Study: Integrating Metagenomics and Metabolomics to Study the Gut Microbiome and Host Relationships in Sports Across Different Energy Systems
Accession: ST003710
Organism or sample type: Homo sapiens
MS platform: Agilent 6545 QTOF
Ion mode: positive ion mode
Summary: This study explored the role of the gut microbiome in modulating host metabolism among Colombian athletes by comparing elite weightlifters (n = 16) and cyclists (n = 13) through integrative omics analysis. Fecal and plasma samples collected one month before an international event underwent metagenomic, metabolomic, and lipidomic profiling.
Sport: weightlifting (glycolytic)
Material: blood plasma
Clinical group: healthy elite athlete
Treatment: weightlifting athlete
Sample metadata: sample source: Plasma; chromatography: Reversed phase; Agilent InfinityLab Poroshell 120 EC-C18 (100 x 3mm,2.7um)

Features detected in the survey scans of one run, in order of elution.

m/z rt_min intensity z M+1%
848.597 16.37 1.5e3 - -
1096.795 16.39 4.0e3 1 58
742.620 16.39 3.8e3 - -
548.900 16.39 3.0e3 - -
831.623 16.39 1.4e3 - -
850.252 16.41 5.1e3 1 83
850.612 16.41 2.1e3 - -
794.718 16.41 2.1e3 - -
558.464 16.41 2.0e3 - -
818.214 16.41 2.0e3 - -
823.606 16.41 1.9e3 - -
801.182 16.41 1.8e3 - -
868.632 16.41 1.6e3 - -
854.172 16.41 1.6e3 - -
829.611 16.42 3.1e3 - -
878.482 16.42 1.6e3 - -
436.364 16.44 7.1e3 - -
1052.768 16.44 4.3e3 1 52
526.888 16.44 3.8e3 - -
372.294 16.44 3.0e3 - -
391.344 16.44 2.6e3 - -
854.289 16.44 2.0e3 - -
860.271 16.45 2.2e3 - -
595.137 16.45 2.1e3 - -
283.264 16.45 1.7e3 - -
133.086 16.47 3.8e3 - -
865.525 16.47 1.8e3 - -
801.622 16.47 1.8e3 - -
295.104 16.47 1.6e3 - -
298.084 16.47 1.4e3 - -
773.624 16.49 5.3e3 - -
1008.742 16.49 4.3e3 - -
504.874 16.49 3.5e3 - -
549.452 16.49 2.0e3 - -
823.591 16.49 2.0e3 - -
293.175 16.49 1.5e3 - -
517.387 16.50 8.2e3 - -
797.590 16.50 7.2e3 - -
319.300 16.50 6.6e3 - -
565.567 16.50 3.5e3 - -
522.426 16.50 2.6e3 - -
675.507 16.50 2.1e3 - -
770.509 16.50 2.1e3 - -
826.568 16.50 1.8e3 - -
339.381 16.50 1.6e3 - -
856.716 16.50 1.5e3 - -
491.373 16.52 6.2e3 - -
267.269 16.52 6.1e3 - -
441.298 16.52 5.5e3 - -
519.405 16.52 5.4e3 1 31
71.086 16.52 5.0e3 - -
381.299 16.52 3.9e3 - -
97.101 16.52 3.7e3 - -
482.861 16.52 3.7e3 - -
360.323 16.52 3.1e3 - -
285.279 16.52 2.6e3 - -
600.469 16.52 2.1e3 - -
601.480 16.52 2.1e3 - -
295.228 16.52 2.0e3 - -
561.413 16.52 1.9e3 - -
139.112 16.52 1.6e3 - -
553.391 16.54 8.7e3 1 36
547.521 16.54 6.3e3 1 40
964.716 16.54 4.9e3 - -
816.626 16.54 3.0e3 - -
822.596 16.54 3.0e3 - -
577.517 16.54 2.9e3 - -
587.513 16.54 2.8e3 - -
129.018 16.54 2.3e3 - -
545.418 16.54 2.3e3 - -
870.651 16.54 2.2e3 - -
628.507 16.54 1.8e3 - -
543.427 16.54 1.7e3 - -
802.585 16.54 1.7e3 - -
804.609 16.55 3.1e3 - -
993.755 16.55 3.0e3 - -
682.509 16.55 2.1e3 - -
340.394 16.55 2.1e3 - -
850.786 16.55 1.6e3 - -
809.648 16.57 8.5e3 - -
920.690 16.57 5.9e3 1 55
256.264 16.57 3.9e3 - -
547.435 16.57 3.0e3 - -
81.070 16.57 2.6e3 - -
720.553 16.57 2.3e3 - -
844.622 16.57 1.8e3 - -
796.704 16.57 1.7e3 - -
505.426 16.59 8.0e3 - -
452.395 16.59 3.9e3 - -
587.429 16.59 3.6e3 - -
263.238 16.59 2.5e3 - -
457.350 16.59 2.1e3 - -
766.654 16.59 1.6e3 - -
684.204 16.60 8.5e3 1 68
210.185 16.60 5.1e3 - -
360.290 16.60 3.8e3 - -
797.670 16.60 2.9e3 - -
720.587 16.60 2.9e3 - -
298.380 16.60 2.6e3 - -
458.348 16.60 2.5e3 - -
